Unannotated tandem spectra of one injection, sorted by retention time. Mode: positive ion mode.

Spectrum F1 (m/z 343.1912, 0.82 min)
MZ: [105.032, 106.038, 117.998, 157.050, 163.075, 164.078, 165.052, 165.079, 169.051, 181.049, 200.088, 201.127, 204.028, 221.033, 267.194, 281.025, 283.026, 288.959, 296.100, 305.051]
intensity: [29, 5, 3, 4, 100, 12, 4, 3, 3, 3, 3, 3, 3, 3, 3, 3, 3, 3, 3, 3]

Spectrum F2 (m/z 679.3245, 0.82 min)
MZ: [124.045, 149.058, 163.074, 164.927, 257.135, 268.971, 272.918, 287.804, 311.839, 337.106, 338.108, 339.110, 365.136, 366.139, 367.140, 424.061, 474.930, 507.096, 548.055]
intensity: [3, 3, 5, 4, 3, 5, 3, 4, 3, 37, 9, 4, 100, 28, 6, 4, 4, 3, 3]

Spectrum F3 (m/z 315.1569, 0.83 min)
MZ: [105.033, 106.033, 125.976, 137.022, 139.080, 141.114, 149.059, 150.063, 151.065, 167.066, 173.128, 202.104, 261.061]
intensity: [18, 2, 2, 2, 2, 2, 100, 15, 2, 2, 2, 4, 2]

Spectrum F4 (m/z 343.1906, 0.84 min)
MZ: [105.033, 106.037, 149.020, 149.056, 157.085, 158.999, 162.927, 163.074, 164.075, 166.953, 173.047, 179.001, 186.040, 197.032, 211.090, 224.138, 227.155, 250.011, 253.004, 289.148, 317.032, 340.721]
intensity: [57, 12, 4, 4, 5, 4, 5, 100, 15, 5, 6, 4, 4, 4, 7, 4, 4, 6, 5, 4, 5, 4]

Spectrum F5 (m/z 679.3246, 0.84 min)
MZ: [105.030, 226.870, 235.015, 334.147, 336.017, 337.017, 337.105, 337.152, 338.107, 365.135, 366.137, 367.141, 381.027, 409.775, 512.798, 592.342, 637.530]
intensity: [3, 4, 3, 4, 4, 4, 68, 4, 20, 100, 28, 6, 4, 4, 4, 4, 4]

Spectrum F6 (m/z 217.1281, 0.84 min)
MZ: [105.033, 107.086, 111.044, 137.018, 142.964, 154.929, 159.099, 173.024, 178.050, 180.985, 183.110, 195.047, 197.015, 207.095, 215.023, 215.087]
intensity: [89, 58, 53, 74, 63, 61, 68, 68, 58, 61, 74, 82, 100, 63, 55, 42]

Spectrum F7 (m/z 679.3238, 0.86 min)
MZ: [105.034, 150.063, 173.165, 243.097, 298.836, 337.105, 338.107, 339.108, 365.135, 366.140, 367.141, 387.090, 565.096, 582.526]
intensity: [3, 3, 4, 3, 3, 55, 17, 3, 100, 32, 5, 3, 3, 3]

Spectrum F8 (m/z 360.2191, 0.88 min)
MZ: [105.033, 106.035, 163.074, 164.079, 181.052, 205.034, 221.117, 254.051, 261.029, 269.964, 294.191, 301.112]
intensity: [25, 12, 100, 12, 3, 3, 3, 3, 3, 4, 3, 5]

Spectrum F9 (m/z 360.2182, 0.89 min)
MZ: [105.034, 106.036, 137.046, 149.054, 163.075, 164.079, 165.091, 166.083, 177.064, 178.081, 181.052, 225.044, 227.059, 281.148, 283.078, 289.044, 319.668]
intensity: [25, 4, 3, 3, 100, 10, 3, 3, 3, 3, 4, 3, 3, 3, 3, 3, 3]

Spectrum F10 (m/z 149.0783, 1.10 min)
MZ: [103.049, 105.032, 106.036, 107.043, 113.059, 126.958, 129.953, 130.009, 132.004, 132.053, 133.069, 133.090, 135.079, 138.046]
intensity: [11, 100, 17, 10, 13, 10, 9, 9, 18, 10, 10, 10, 10, 11]

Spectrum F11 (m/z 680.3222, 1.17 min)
MZ: [178.995, 195.097, 252.969, 267.074, 272.990, 293.049, 300.974, 311.064, 317.790, 337.102, 338.103, 339.110, 365.135, 366.141, 367.139, 368.138, 374.076, 465.064, 465.978, 467.069, 483.137, 535.289, 541.517, 574.897, 585.543, 663.230, 665.146]
intensity: [4, 3, 4, 4, 4, 4, 4, 3, 3, 58, 10, 8, 100, 25, 6, 3, 2, 4, 4, 3, 4, 3, 4, 4, 4, 3, 3]

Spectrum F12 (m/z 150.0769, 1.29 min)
MZ: [105.034, 105.071, 106.034, 107.043, 110.976, 115.074, 117.090, 125.019, 132.002, 135.104, 137.029, 147.990]
intensity: [100, 18, 19, 18, 23, 17, 15, 17, 10, 17, 20, 20]

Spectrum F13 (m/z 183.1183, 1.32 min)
MZ: [93.070, 96.971, 97.968, 103.053, 109.018, 109.064, 111.116, 113.965, 123.035, 123.079, 126.028, 127.081, 137.093, 141.956, 142.043, 145.925, 153.020, 153.052, 155.105, 159.969, 161.964, 163.112, 165.098, 166.063, 170.057, 181.063, 181.085]
intensity: [24, 22, 100, 24, 22, 26, 28, 21, 22, 44, 21, 21, 22, 62, 29, 21, 25, 22, 24, 39, 22, 23, 16, 25, 27, 21, 24]

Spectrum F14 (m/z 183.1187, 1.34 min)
MZ: [90.025, 97.065, 97.967, 105.069, 109.102, 113.964, 115.100, 116.028, 121.065, 123.046, 124.029, 125.983, 126.061, 132.035, 137.132, 141.092, 141.960, 144.980, 147.082, 155.060, 159.969, 160.973, 162.970, 164.071, 165.088, 166.089, 170.055, 181.080]
intensity: [29, 34, 95, 34, 29, 26, 35, 40, 37, 100, 35, 40, 34, 29, 31, 45, 77, 38, 31, 34, 26, 31, 29, 42, 78, 34, 34, 38]

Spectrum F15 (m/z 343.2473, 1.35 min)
MZ: [105.033, 106.036, 123.046, 151.056, 162.835, 163.075, 164.079, 165.079, 183.099, 184.104, 197.010, 221.148, 258.130, 262.100, 266.048, 275.117]
intensity: [63, 7, 3, 4, 3, 100, 16, 4, 100, 17, 3, 4, 4, 4, 3, 4]

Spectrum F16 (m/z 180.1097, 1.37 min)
MZ: [96.997, 97.969, 100.036, 109.097, 111.043, 111.096, 118.042, 123.040, 125.097, 126.097, 129.021, 130.046, 141.959, 143.005, 143.038, 143.108, 144.108, 147.032, 154.946, 165.037, 165.055, 165.093, 165.139, 169.069, 171.086, 172.091, 178.055]
intensity: [18, 27, 23, 18, 21, 16, 20, 12, 23, 20, 16, 17, 39, 18, 20, 67, 16, 16, 16, 19, 15, 15, 15, 20, 100, 17, 20]

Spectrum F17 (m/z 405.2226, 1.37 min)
MZ: [111.010, 137.033, 139.041, 142.020, 149.059, 159.037, 173.049, 179.033, 183.102, 187.004, 199.062, 217.074, 227.060, 228.058, 232.896, 235.083, 244.059, 245.069, 246.073, 263.005, 263.078, 264.084, 265.088, 274.046, 289.108, 326.102, 359.174, 360.169]
intensity: [9, 10, 8, 10, 8, 14, 9, 9, 9, 9, 26, 35, 12, 8, 8, 8, 10, 100, 27, 9, 43, 8, 9, 11, 11, 9, 32, 11]

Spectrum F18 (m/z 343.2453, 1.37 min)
MZ: [105.033, 163.075, 164.077, 180.092, 183.099, 184.103, 271.020, 283.028, 287.976]
intensity: [27, 41, 8, 2, 100, 11, 2, 2, 2]

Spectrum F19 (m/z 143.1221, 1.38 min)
MZ: [85.066, 91.054, 92.055, 95.045, 97.061, 97.100, 97.969, 98.103, 98.959, 100.036, 104.006, 105.070, 107.084, 108.088, 109.046, 118.046, 118.941, 120.041, 125.095, 126.098, 127.049, 127.077, 129.043, 130.025, 141.112]
intensity: [5, 5, 6, 5, 6, 12, 4, 12, 5, 5, 5, 4, 75, 20, 7, 15, 5, 5, 100, 24, 12, 5, 6, 6, 7]

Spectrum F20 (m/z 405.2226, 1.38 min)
MZ: [81.887, 96.996, 143.102, 145.021, 147.981, 151.049, 163.069, 181.053, 188.006, 191.059, 199.063, 217.074, 226.110, 243.025, 245.070, 246.067, 247.069, 253.070, 256.084, 263.081, 317.089, 327.043, 338.112, 341.161, 352.946, 359.171, 360.176, 371.183]
intensity: [7, 8, 8, 8, 8, 8, 8, 22, 9, 9, 36, 21, 7, 9, 100, 13, 9, 8, 8, 39, 8, 8, 7, 11, 7, 31, 10, 7]

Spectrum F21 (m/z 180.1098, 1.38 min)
MZ: [97.061, 107.084, 109.068, 118.055, 123.046, 125.061, 125.095, 132.007, 139.078, 141.961, 143.107, 144.107, 155.038, 155.067, 159.062, 159.088, 159.968, 160.056, 162.083, 163.131, 165.087, 165.116, 168.089, 171.084, 173.089, 178.116]
intensity: [19, 16, 14, 21, 14, 17, 42, 15, 16, 23, 50, 38, 14, 18, 16, 14, 11, 16, 21, 14, 12, 22, 21, 100, 20, 13]

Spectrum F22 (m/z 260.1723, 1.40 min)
MZ: [91.052, 125.095, 127.009, 133.060, 143.043, 143.107, 155.038, 168.026, 171.085, 174.024, 180.091, 181.053, 181.087, 182.086, 189.046, 191.029, 199.064, 214.035, 215.032, 217.075, 219.059, 232.053, 242.025, 243.033, 243.118, 245.022, 245.070, 249.085]
intensity: [9, 23, 8, 10, 8, 29, 8, 9, 19, 8, 100, 15, 9, 10, 9, 9, 17, 16, 9, 16, 9, 10, 17, 21, 15, 9, 15, 9]

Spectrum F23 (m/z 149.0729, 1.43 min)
MZ: [97.992, 100.035, 104.855, 105.033, 106.034, 109.040, 111.144, 116.027, 118.044, 122.018, 125.061, 125.092, 127.054]
intensity: [15, 11, 10, 100, 17, 20, 8, 10, 18, 8, 11, 9, 10]

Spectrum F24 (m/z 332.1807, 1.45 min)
MZ: [105.033, 106.037, 125.092, 129.025, 149.059, 149.122, 150.063, 151.063, 171.002, 172.130, 183.102, 197.012, 203.080, 217.072, 231.055, 287.160, 290.163, 291.017, 295.189, 296.086, 315.133, 317.223]
intensity: [19, 4, 4, 4, 100, 3, 13, 4, 3, 3, 4, 5, 4, 3, 4, 3, 4, 4, 3, 4, 3, 3]

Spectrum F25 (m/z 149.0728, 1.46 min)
MZ: [105.033, 113.959, 116.028, 118.043, 119.043, 129.023, 130.006, 130.055, 131.998, 137.029, 139.059]
intensity: [100, 16, 19, 26, 18, 21, 14, 25, 18, 22, 20]

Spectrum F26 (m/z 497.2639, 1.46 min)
MZ: [105.034, 112.072, 148.991, 165.091, 179.003, 183.099, 188.964, 201.037, 213.080, 219.015, 307.062, 310.973, 315.049, 337.103, 338.110, 339.111, 343.018, 456.270, 483.334]
intensity: [8, 5, 4, 6, 5, 10, 4, 4, 5, 5, 4, 5, 5, 100, 31, 4, 6, 4, 8]

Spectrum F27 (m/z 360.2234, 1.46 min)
MZ: [105.033, 106.041, 116.961, 125.092, 131.002, 135.044, 160.986, 163.075, 164.078, 165.040, 165.075, 173.047, 189.027, 195.027, 197.007, 214.042, 221.115, 228.147, 235.095, 245.074, 257.100, 311.053, 313.928, 322.161, 340.221]
intensity: [43, 4, 4, 5, 4, 4, 4, 100, 20, 4, 4, 4, 4, 5, 4, 4, 4, 5, 4, 5, 4, 4, 4, 5, 5]

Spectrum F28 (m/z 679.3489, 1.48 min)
MZ: [114.089, 162.802, 267.058, 337.103, 338.110, 365.134, 366.138, 367.138, 467.069, 492.989, 496.044, 501.052, 517.075, 575.150]
intensity: [4, 4, 4, 41, 28, 100, 25, 5, 4, 4, 5, 4, 4, 5]

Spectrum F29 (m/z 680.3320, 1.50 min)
MZ: [337.105, 338.107, 350.214, 365.136, 366.140, 367.143, 573.054]
intensity: [39, 8, 2, 100, 23, 6, 2]

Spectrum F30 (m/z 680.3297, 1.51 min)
MZ: [173.042, 229.070, 295.146, 296.932, 320.084, 335.180, 336.028, 337.103, 338.106, 339.106, 342.127, 350.043, 365.135, 365.220, 366.139, 367.143, 367.214, 411.072, 416.893, 505.476, 507.530, 519.179, 545.094, 582.415, 603.675]
intensity: [4, 4, 4, 4, 4, 3, 4, 55, 9, 3, 4, 4, 100, 4, 27, 6, 4, 3, 3, 5, 4, 4, 3, 5, 4]

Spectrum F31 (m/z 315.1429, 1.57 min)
MZ: [105.033, 106.037, 149.059, 150.063, 155.990, 179.107, 205.188, 231.030, 237.224, 255.000, 260.124, 263.089, 276.993]
intensity: [29, 3, 100, 23, 3, 3, 4, 3, 3, 3, 3, 4, 3]

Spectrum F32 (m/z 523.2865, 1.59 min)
MZ: [121.010, 163.079, 179.006, 221.979, 232.917, 235.983, 307.096, 337.105, 338.109, 357.082, 365.134, 366.091, 366.138, 367.133, 383.141, 391.058, 407.489, 462.932, 469.103, 480.484, 482.023]
intensity: [5, 6, 5, 5, 5, 9, 5, 19, 6, 6, 100, 6, 22, 6, 7, 7, 7, 7, 6, 6, 7]

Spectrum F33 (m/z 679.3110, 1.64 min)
MZ: [149.060, 217.192, 231.058, 243.112, 250.078, 263.096, 273.007, 315.993, 333.170, 337.104, 338.105, 338.197, 339.107, 343.324, 362.710, 365.136, 366.139, 367.136, 383.126, 418.088, 469.836, 478.495, 556.166, 577.499, 598.542, 599.277, 662.939, 677.190]
intensity: [2, 3, 3, 3, 3, 3, 3, 3, 3, 51, 10, 3, 4, 3, 3, 100, 28, 6, 3, 3, 3, 3, 3, 3, 3, 3, 3, 3]

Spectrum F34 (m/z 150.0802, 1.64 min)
MZ: [105.034, 105.073, 106.038, 107.086, 115.053, 117.037, 118.036, 126.043, 132.004, 142.829, 148.015, 148.058]
intensity: [100, 16, 23, 14, 17, 16, 14, 14, 19, 13, 10, 11]

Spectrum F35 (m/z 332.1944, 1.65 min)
MZ: [105.034, 106.036, 149.059, 149.132, 149.958, 150.063, 151.063, 173.980, 181.092, 217.087, 218.069, 219.071, 243.056, 253.026, 268.059]
intensity: [40, 7, 100, 8, 6, 13, 7, 6, 6, 10, 6, 7, 4, 7, 8]

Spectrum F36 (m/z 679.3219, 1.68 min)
MZ: [204.042, 210.093, 228.091, 234.949, 240.941, 243.097, 255.973, 259.122, 285.066, 337.104, 338.108, 344.157, 365.134, 365.278, 366.141, 367.138, 368.148, 442.924, 467.069, 482.976, 537.085, 540.006, 563.165, 564.435, 606.062]
intensity: [4, 5, 4, 4, 4, 4, 4, 4, 4, 77, 15, 4, 100, 4, 35, 8, 4, 4, 4, 4, 4, 4, 4, 4, 5]

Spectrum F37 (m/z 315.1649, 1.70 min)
MZ: [105.034, 106.036, 149.059, 150.064, 183.104, 210.058, 221.033, 235.247, 242.121, 243.218, 269.014, 277.076, 291.011]
intensity: [35, 2, 100, 17, 3, 4, 3, 3, 5, 3, 3, 3, 3]

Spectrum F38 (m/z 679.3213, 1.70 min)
MZ: [149.061, 172.940, 197.018, 198.027, 241.024, 286.915, 289.199, 293.979, 337.103, 337.163, 338.111, 339.109, 355.915, 357.060, 365.134, 366.139, 433.079, 510.024, 537.426, 557.118, 598.610]
intensity: [3, 4, 3, 4, 4, 4, 4, 3, 35, 4, 20, 6, 4, 4, 100, 31, 4, 4, 4, 4, 4]

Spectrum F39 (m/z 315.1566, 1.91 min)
MZ: [105.034, 106.033, 132.971, 148.979, 149.059, 150.063, 228.117, 257.017, 265.018, 266.973, 268.949, 273.066]
intensity: [21, 3, 3, 3, 100, 13, 5, 3, 3, 4, 3, 3]

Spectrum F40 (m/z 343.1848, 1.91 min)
MZ: [105.033, 106.036, 108.020, 114.106, 141.109, 143.081, 149.062, 156.074, 163.075, 163.124, 164.080, 165.087, 181.048, 201.071, 220.141, 224.079, 233.078, 238.997, 239.127, 244.071, 254.048, 259.848, 301.078, 315.067, 325.054, 341.194]
intensity: [47, 8, 4, 4, 4, 4, 3, 5, 100, 4, 16, 6, 8, 5, 4, 5, 4, 5, 5, 5, 5, 4, 4, 5, 5, 4]

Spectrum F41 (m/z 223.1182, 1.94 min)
MZ: [105.032, 113.959, 117.000, 131.085, 132.090, 135.989, 137.062, 141.962, 149.105, 150.985, 157.102, 160.989, 163.005, 167.082, 168.109, 177.019, 181.044, 181.930, 183.990, 187.091, 189.093, 197.127, 197.185, 201.096, 205.081, 205.125, 207.035, 209.062]
intensity: [50, 75, 56, 58, 72, 61, 56, 100, 53, 61, 61, 53, 78, 64, 64, 56, 61, 56, 58, 53, 64, 61, 53, 53, 69, 58, 64, 61]

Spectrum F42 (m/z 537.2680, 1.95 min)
MZ: [175.046, 193.083, 207.092, 211.051, 223.092, 224.096, 225.111, 226.118, 228.286, 239.001, 264.006, 267.077, 272.078, 303.079, 303.120, 305.041, 337.104, 338.110, 339.111, 350.132, 358.097, 365.135, 394.084, 412.206, 413.086, 488.154, 518.192, 520.684]
intensity: [5, 5, 6, 5, 12, 5, 26, 7, 5, 5, 4, 4, 5, 5, 5, 5, 100, 40, 5, 5, 5, 20, 5, 5, 5, 5, 5, 5]

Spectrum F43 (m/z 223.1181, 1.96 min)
MZ: [105.033, 105.071, 109.064, 111.116, 127.054, 140.988, 141.029, 149.001, 149.110, 153.128, 156.092, 159.064, 159.971, 165.091, 171.026, 175.072, 177.057, 185.119, 189.123, 189.243, 201.872, 203.109, 204.090, 205.085, 207.098, 207.134, 208.098, 221.078]
intensity: [98, 100, 61, 49, 49, 56, 49, 49, 83, 46, 49, 46, 46, 51, 63, 54, 56, 59, 51, 49, 68, 46, 56, 59, 39, 98, 46, 98]

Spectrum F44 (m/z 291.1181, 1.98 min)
MZ: [97.030, 105.031, 111.052, 115.054, 115.083, 123.044, 124.048, 127.035, 137.062, 139.039, 140.042, 147.043, 151.040, 152.062, 163.044, 163.074, 165.055, 169.051, 201.012, 207.029, 207.064, 240.043, 248.010, 249.075, 253.042, 263.028, 273.080, 281.035]
intensity: [7, 10, 7, 7, 6, 73, 17, 8, 7, 100, 11, 31, 7, 7, 6, 6, 24, 6, 7, 7, 17, 13, 6, 11, 6, 7, 9, 7]

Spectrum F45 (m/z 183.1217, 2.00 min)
MZ: [91.052, 97.062, 97.970, 99.046, 113.059, 121.030, 122.069, 123.081, 124.081, 125.059, 137.055, 137.096, 141.093, 141.958, 147.078, 149.100, 153.056, 153.096, 155.104, 155.130, 155.973, 159.966, 162.108, 163.015, 165.091, 167.105, 167.144, 181.083]
intensity: [8, 8, 24, 11, 9, 8, 8, 34, 8, 48, 7, 9, 7, 10, 19, 8, 9, 7, 8, 7, 8, 7, 8, 8, 100, 14, 8, 21]

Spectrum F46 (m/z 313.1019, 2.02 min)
MZ: [105.033, 134.046, 149.059, 150.062, 174.103, 191.182, 198.976, 215.087, 217.037, 221.092, 221.124, 249.072, 254.070, 271.098, 276.193, 277.072, 291.038, 293.148, 311.095, 311.261]
intensity: [50, 5, 100, 24, 5, 5, 5, 5, 5, 4, 5, 6, 5, 5, 6, 6, 5, 5, 5, 5]

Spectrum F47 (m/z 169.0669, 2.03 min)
MZ: [97.059, 97.105, 99.952, 109.028, 109.103, 110.013, 111.008, 111.046, 113.021, 123.039, 123.082, 125.048, 126.032, 126.951, 127.059, 130.009, 136.051, 141.054, 142.056, 143.107, 143.981, 147.051, 151.072, 152.108, 154.022, 161.104, 167.069, 167.106]
intensity: [2, 3, 3, 19, 3, 2, 11, 6, 3, 3, 5, 2, 13, 3, 3, 3, 3, 100, 10, 3, 2, 3, 4, 2, 3, 3, 2, 5]

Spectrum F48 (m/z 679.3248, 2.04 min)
MZ: [150.063, 181.060, 186.032, 187.026, 189.095, 208.043, 277.132, 319.068, 320.874, 329.035, 337.105, 338.106, 339.106, 344.072, 363.175, 365.081, 365.136, 366.139, 366.195, 367.141, 389.083, 398.227, 412.036, 467.288, 526.786, 582.281, 658.539, 665.121]
intensity: [4, 3, 3, 3, 4, 3, 4, 3, 3, 4, 56, 19, 12, 3, 4, 4, 100, 31, 3, 5, 3, 3, 3, 4, 4, 3, 3, 4]

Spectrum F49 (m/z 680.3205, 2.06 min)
MZ: [96.120, 99.044, 215.044, 217.984, 227.044, 237.059, 241.068, 241.145, 278.050, 281.145, 310.048, 337.105, 338.108, 339.109, 349.073, 365.135, 366.139, 367.146, 369.183, 370.177, 405.072, 447.126, 483.142]
intensity: [3, 3, 3, 3, 4, 3, 3, 4, 3, 3, 3, 42, 16, 6, 3, 100, 32, 5, 3, 3, 3, 3, 3]

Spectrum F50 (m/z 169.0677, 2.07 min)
MZ: [93.033, 93.055, 99.080, 109.029, 110.033, 111.008, 111.079, 112.048, 122.060, 123.043, 123.078, 125.057, 126.032, 127.074, 135.047, 137.023, 138.051, 141.054, 142.057, 145.049, 151.039, 151.075, 152.961, 153.093, 154.022, 160.074, 161.082, 167.102]
intensity: [3, 2, 2, 18, 4, 7, 4, 2, 2, 3, 2, 8, 14, 2, 2, 2, 2, 100, 9, 3, 9, 3, 2, 2, 4, 2, 2, 2]

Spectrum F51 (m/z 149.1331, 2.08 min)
MZ: [105.033, 105.068, 106.041, 117.088, 119.049, 123.039, 123.079, 127.034, 143.002]
intensity: [100, 19, 18, 20, 17, 19, 20, 25, 19]

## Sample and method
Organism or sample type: Homo sapiens
Acquired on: maXis
Study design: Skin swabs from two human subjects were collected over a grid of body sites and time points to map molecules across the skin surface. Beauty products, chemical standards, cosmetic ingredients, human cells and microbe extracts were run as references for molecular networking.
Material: skin swab
Dataset: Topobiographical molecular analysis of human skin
